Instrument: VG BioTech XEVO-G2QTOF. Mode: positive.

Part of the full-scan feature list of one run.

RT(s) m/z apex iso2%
730 229.138 4.6e2 -
730 698.209 3.5e2 -
730 813.501 3.5e2 -
730 684.206 3.0e2 -
730 215.124 5.7e2 -
730 170.097 4.6e2 -
731 171.148 3.8e2 -
731 229.142 6.2e2 -
731 217.101 3.3e2 -
731 698.211 3.3e2 -
731 249.204 3.7e2 -
731 234.014 3.8e2 -
731 705.134 3.4e2 -
731 338.346 4.5e2 -
731 591.386 2.7e2 -
732 234.018 3.4e2 -
732 249.208 3.2e2 -
733 368.302 4.5e2 -
733 234.017 3.5e2 -
733 391.282 3.2e2 -
733 196.064 2.9e2 -
733 338.345 5.6e2 -
733 249.205 3.3e2 -
733 375.216 6.7e2 -
734 102.127 3.1e2 -
734 173.078 3.4e2 -
734 233.078 5.2e2 -
734 413.265 3.5e2 -
734 171.150 5.5e2 -
734 229.139 4.6e2 -
734 122.923 3.8e2 -
734 170.100 3.4e2 -
735 234.020 4.5e2 -
735 146.981 5.6e2 -
736 289.143 3.7e2 -
736 215.125 6.4e2 -
736 112.087 5.0e2 -
736 104.107 4.2e2 -
736 368.303 4.0e2 -
737 174.127 5.6e2 -
737 139.915 4.1e2 -
737 368.297 3.0e2 -
737 371.255 3.0e2 -
737 234.965 3.0e2 -
738 289.143 4.2e2 -
738 429.235 4.5e2 -
738 233.081 4.1e2 -
738 234.017 3.3e2 -
738 231.100 3.7e2 -
738 249.206 3.5e2 -
738 368.303 3.8e2 -
738 245.112 5.7e2 -
738 158.097 4.6e2 -
739 130.159 3.0e2 -
739 368.297 3.4e2 -
739 233.077 5.5e2 -
739 631.112 4.5e2 -
739 338.342 3.5e2 -
740 429.240 6.4e2 -
740 368.304 3.7e2 -
740 273.167 6.7e2 -
740 173.080 2.8e2 -
740 189.050 2.9e2 -
740 139.917 2.9e2 -
740 633.126 3.4e2 -
740 232.014 3.3e2 -
740 633.103 3.6e2 -
740 611.173 3.1e2 -
740 632.119 4.5e2 -
741 231.099 4.4e2 -
741 547.356 2.9e2 -
741 612.180 5.0e2 -
741 171.151 4.1e2 -
741 354.288 2.7e2 -
741 234.022 3.5e2 -
741 249.205 3.8e2 -
741 354.283 2.9e2 -
741 182.190 4.8e2 -
741 130.164 3.4e2 -
742 171.147 5.2e2 -
742 625.200 5.1e2 -
742 174.128 4.8e2 -
742 215.127 5.2e2 -
742 611.172 3.5e2 -
742 633.114 5.3e2 -
742 170.096 3.9e2 -
742 626.203 3.2e2 -
742 591.388 3.1e2 -
742 626.196 4.4e2 -
742 633.104 4.2e2 -
742 612.184 4.3e2 -
742 368.302 4.0e2 -
743 158.094 3.0e2 -
743 139.914 3.8e2 -
743 217.104 5.7e2 -
743 633.108 4.9e2 -
743 429.234 4.3e2 -
743 171.151 4.6e2 -
743 207.161 2.9e2 -
744 610.169 3.7e2 -
